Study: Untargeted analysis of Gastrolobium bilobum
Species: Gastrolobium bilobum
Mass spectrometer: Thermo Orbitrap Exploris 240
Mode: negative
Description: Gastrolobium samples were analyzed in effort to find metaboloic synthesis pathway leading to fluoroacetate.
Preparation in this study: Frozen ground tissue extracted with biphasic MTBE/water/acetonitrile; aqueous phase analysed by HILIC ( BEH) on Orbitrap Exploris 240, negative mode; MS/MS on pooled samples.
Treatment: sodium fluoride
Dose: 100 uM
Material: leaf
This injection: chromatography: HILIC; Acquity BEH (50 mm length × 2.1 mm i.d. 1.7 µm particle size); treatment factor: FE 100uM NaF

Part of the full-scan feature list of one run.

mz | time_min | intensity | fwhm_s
371.1198 | 1.99 | 5.9e4 | 1
263.9276 | 1.99 | 5.6e4 | 1
176.0167 | 1.99 | 5.4e4 | 1
269.0700 | 1.99 | 5.3e4 | 1
187.0360 | 1.99 | 5.3e4 | 2
261.0592 | 1.99 | 5.1e4 | 2
144.0302 | 1.99 | 2.1e5 | 1
189.9969 | 1.99 | 1.2e5 | 3
343.9687 | 1.99 | 6.3e4 | 1
57.9757 | 1.99 | 6.3e4 | 6
231.0486 | 1.99 | 5.6e4 | 1
285.0204 | 1.99 | 5.1e4 | 3
258.9159 | 2.00 | 1.6e5 | 4
238.9317 | 2.00 | 5.3e4 | 3
307.0671 | 2.00 | 1.9e5 | 1
182.9778 | 2.00 | 8.6e4 | 3
435.8940 | 2.00 | 8.2e4 | 5
364.1549 | 2.00 | 6.7e4 | 1
326.9034 | 2.00 | 2.1e5 | 4
166.9936 | 2.00 | 6.7e4 | 9
190.9284 | 2.01 | 5.0e5 | 8
155.8742 | 2.01 | 9.6e4 | 2
142.8967 | 2.01 | 7.3e4 | 2
157.8718 | 2.01 | 6.5e4 | 2
100.9047 | 2.01 | 5.2e4 | 1
180.8997 | 2.01 | 5.9e4 | 1
311.0054 | 2.02 | 1.3e5 | 1
138.8602 | 2.02 | 7.7e4 | 2
311.0986 | 2.02 | 7.6e4 | 3
283.1035 | 2.02 | 6.0e5 | 1
353.0702 | 2.02 | 4.5e5 | 1
465.0834 | 2.02 | 6.8e4 | 1
346.0991 | 2.02 | 5.8e5 | 1
302.0730 | 2.02 | 5.3e5 | 1
275.0540 | 2.02 | 5.1e5 | 1
319.0802 | 2.02 | 3.6e5 | 1
285.0828 | 2.02 | 2.3e5 | 1
243.0180 | 2.02 | 2.0e5 | 1
433.1564 | 2.02 | 1.8e5 | 1
68.9958 | 2.02 | 1.0e5 | 2
447.0930 | 2.02 | 7.6e4 | 1
403.0671 | 2.02 | 5.9e4 | 1
375.1144 | 2.02 | 5.3e4 | 1
389.1302 | 2.02 | 1.9e5 | 1
345.1038 | 2.02 | 9.7e4 | 1
174.0771 | 2.02 | 7.6e4 | 1
419.1407 | 2.02 | 7.3e4 | 1
493.1777 | 2.02 | 7.1e4 | 1
221.0666 | 2.02 | 6.7e4 | 1
475.1672 | 2.02 | 6.1e4 | 2
173.0093 | 2.02 | 1.6e5 | 2
353.9507 | 2.02 | 6.0e4 | 1
327.1298 | 2.03 | 5.4e5 | 1
446.1879 | 2.03 | 5.0e5 | 1
322.0132 | 2.03 | 2.7e5 | 1
310.0780 | 2.03 | 2.3e5 | 1
363.1063 | 2.03 | 2.1e5 | 1
227.0561 | 2.03 | 7.7e4 | 4
256.0859 | 2.03 | 7.7e4 | 1
200.9736 | 2.03 | 7.2e4 | 1
111.0088 | 2.03 | 5.9e4 | 2
365.1034 | 2.03 | 5.3e4 | 2
246.0595 | 2.03 | 5.2e4 | 1
297.9247 | 2.03 | 5.2e4 | 2
258.9789 | 2.03 | 5.5e5 | 1
254.0258 | 2.03 | 5.1e5 | 1
441.1225 | 2.03 | 2.7e5 | 1
390.1250 | 2.03 | 2.2e5 | 1
302.0470 | 2.03 | 2.0e5 | 1
290.0858 | 2.03 | 1.5e5 | 1
233.9363 | 2.03 | 1.5e5 | 1
292.0674 | 2.03 | 1.3e5 | 1
390.0007 | 2.03 | 1.3e5 | 1
304.9844 | 2.03 | 1.1e5 | 1
337.0340 | 2.03 | 9.5e4 | 1
217.9758 | 2.03 | 9.1e4 | 1
215.9493 | 2.03 | 8.7e4 | 1
395.0661 | 2.03 | 8.4e4 | 1
457.9880 | 2.03 | 7.9e4 | 1
327.0787 | 2.03 | 7.8e4 | 1
312.1301 | 2.03 | 7.5e4 | 1
477.1829 | 2.03 | 7.3e4 | 1
203.9367 | 2.03 | 6.4e4 | 1
292.0162 | 2.03 | 6.4e4 | 1
216.0346 | 2.03 | 6.3e4 | 1
444.1728 | 2.03 | 6.0e4 | 1
394.9538 | 2.03 | 5.3e4 | 1
350.1067 | 2.03 | 5.2e4 | 1
304.0341 | 2.03 | 1.9e5 | 1
388.1461 | 2.03 | 9.8e4 | 1
188.9418 | 2.03 | 9.7e4 | 1
263.9813 | 2.03 | 7.1e4 | 1
298.1143 | 2.03 | 6.8e4 | 1
186.9341 | 2.03 | 6.6e4 | 1
291.9362 | 2.03 | 6.5e4 | 1
331.9687 | 2.03 | 5.9e4 | 1
217.9470 | 2.03 | 5.7e4 | 1
176.0096 | 2.03 | 5.7e4 | 1
135.0299 | 2.03 | 2.8e5 | 3
371.1196 | 2.03 | 1.7e5 | 1
226.9965 | 2.03 | 1.5e5 | 2
332.0963 | 2.03 | 6.5e4 | 1
309.0828 | 2.03 | 5.7e4 | 3
285.9632 | 2.03 | 5.4e4 | 1
93.0079 | 2.04 | 4.7e5 | 2
269.0878 | 2.04 | 3.4e5 | 1
332.0834 | 2.04 | 9.6e4 | 1
305.0644 | 2.04 | 8.0e4 | 1
88.0040 | 2.04 | 5.1e4 | 2
357.1040 | 2.04 | 1.1e5 | 1
182.0572 | 2.04 | 6.3e4 | 1
138.8602 | 2.04 | 6.0e4 | 1
217.0830 | 2.04 | 2.2e5 | 1
99.0088 | 2.04 | 1.0e5 | 3
239.0651 | 2.04 | 6.7e4 | 1
326.9034 | 2.05 | 1.5e5 | 2
271.0685 | 2.05 | 1.3e5 | 1
366.0220 | 2.05 | 1.1e5 | 1
233.0280 | 2.05 | 8.0e4 | 1
412.0275 | 2.05 | 7.3e4 | 1
184.9929 | 2.05 | 6.2e4 | 9
344.0402 | 2.05 | 5.8e5 | 1
146.9660 | 2.05 | 2.4e5 | 2
197.9632 | 2.05 | 1.5e5 | 2
294.0445 | 2.05 | 7.6e4 | 2
434.0095 | 2.05 | 7.1e4 | 1
250.0181 | 2.05 | 6.1e4 | 2
394.8908 | 2.05 | 1.5e5 | 2
258.9158 | 2.05 | 1.5e5 | 2
68.9959 | 2.05 | 9.5e4 | 2
182.9778 | 2.05 | 7.4e4 | 3
220.0075 | 2.05 | 6.6e4 | 1
276.0337 | 2.05 | 5.3e5 | 2
259.0435 | 2.05 | 4.6e5 | 2
367.9065 | 2.06 | 2.4e5 | 7
225.0617 | 2.06 | 1.1e5 | 1
300.9202 | 2.06 | 8.0e4 | 3
89.0244 | 2.06 | 5.1e5 | 1
93.0078 | 2.06 | 4.2e5 | 1
327.0310 | 2.06 | 1.1e5 | 1
321.0828 | 2.06 | 7.8e4 | 1
359.1198 | 2.06 | 7.2e4 | 1
299.9191 | 2.06 | 5.0e5 | 5
410.0617 | 2.06 | 5.5e4 | 1
203.1038 | 2.06 | 5.3e4 | 1
342.0742 | 2.07 | 2.0e5 | 1
305.0126 | 2.07 | 1.4e5 | 2
254.0155 | 2.07 | 1.1e5 | 4
249.9423 | 2.07 | 7.4e4 | 1
267.9529 | 2.07 | 6.1e4 | 1
380.0856 | 2.07 | 6.1e4 | 2
323.1022 | 2.07 | 6.0e4 | 1
459.0449 | 2.07 | 5.9e4 | 2
203.9367 | 2.07 | 5.5e4 | 2
93.0079 | 2.07 | 4.7e5 | 3
460.1672 | 2.07 | 9.9e4 | 1
186.9342 | 2.07 | 6.9e4 | 1
504.0191 | 2.07 | 6.2e4 | 1
175.9418 | 2.07 | 5.3e4 | 1
233.9296 | 2.07 | 3.0e5 | 1
550.0241 | 2.07 | 1.9e5 | 1
642.0356 | 2.07 | 1.6e5 | 1
475.1305 | 2.07 | 9.2e4 | 1
494.1712 | 2.07 | 5.2e4 | 1
505.0989 | 2.08 | 4.7e5 | 1
482.0368 | 2.08 | 1.9e5 | 1
188.9416 | 2.08 | 1.3e5 | 1
458.1114 | 2.08 | 1.3e5 | 1
475.1669 | 2.08 | 1.1e5 | 2
237.0252 | 2.08 | 1.0e5 | 2
66.0098 | 2.08 | 9.7e4 | 2
68.9958 | 2.08 | 8.6e4 | 1
129.9364 | 2.08 | 8.2e4 | 2
450.1458 | 2.08 | 8.2e4 | 1
436.0314 | 2.08 | 7.1e4 | 1
477.1461 | 2.08 | 6.3e5 | 1
390.1242 | 2.08 | 5.6e5 | 1
521.1723 | 2.08 | 4.8e5 | 1
683.2247 | 2.08 | 3.8e5 | 1
447.1356 | 2.08 | 3.7e5 | 1
379.0820 | 2.08 | 3.4e5 | 2
407.1143 | 2.08 | 1.8e5 | 1
50.5672 | 2.08 | 1.8e5 | 1
509.0210 | 2.08 | 8.4e4 | 2
157.9314 | 2.08 | 6.5e4 | 1
409.0965 | 2.08 | 5.8e4 | 1
349.8670 | 2.08 | 5.4e4 | 3
508.1601 | 2.08 | 1.9e5 | 1
729.2307 | 2.08 | 1.8e5 | 1
400.0919 | 2.08 | 1.8e5 | 1
441.0337 | 2.08 | 1.4e5 | 1
59.2419 | 2.08 | 9.8e4 | 2
415.1089 | 2.08 | 8.2e4 | 1
429.1246 | 2.08 | 5.9e4 | 1
227.0612 | 2.08 | 5.9e4 | 1
431.1406 | 2.08 | 1.7e5 | 2
471.0760 | 2.08 | 9.8e4 | 1
591.0760 | 2.08 | 6.8e4 | 2
344.1188 | 2.08 | 6.7e4 | 1
174.9561 | 2.08 | 6.2e4 | 7
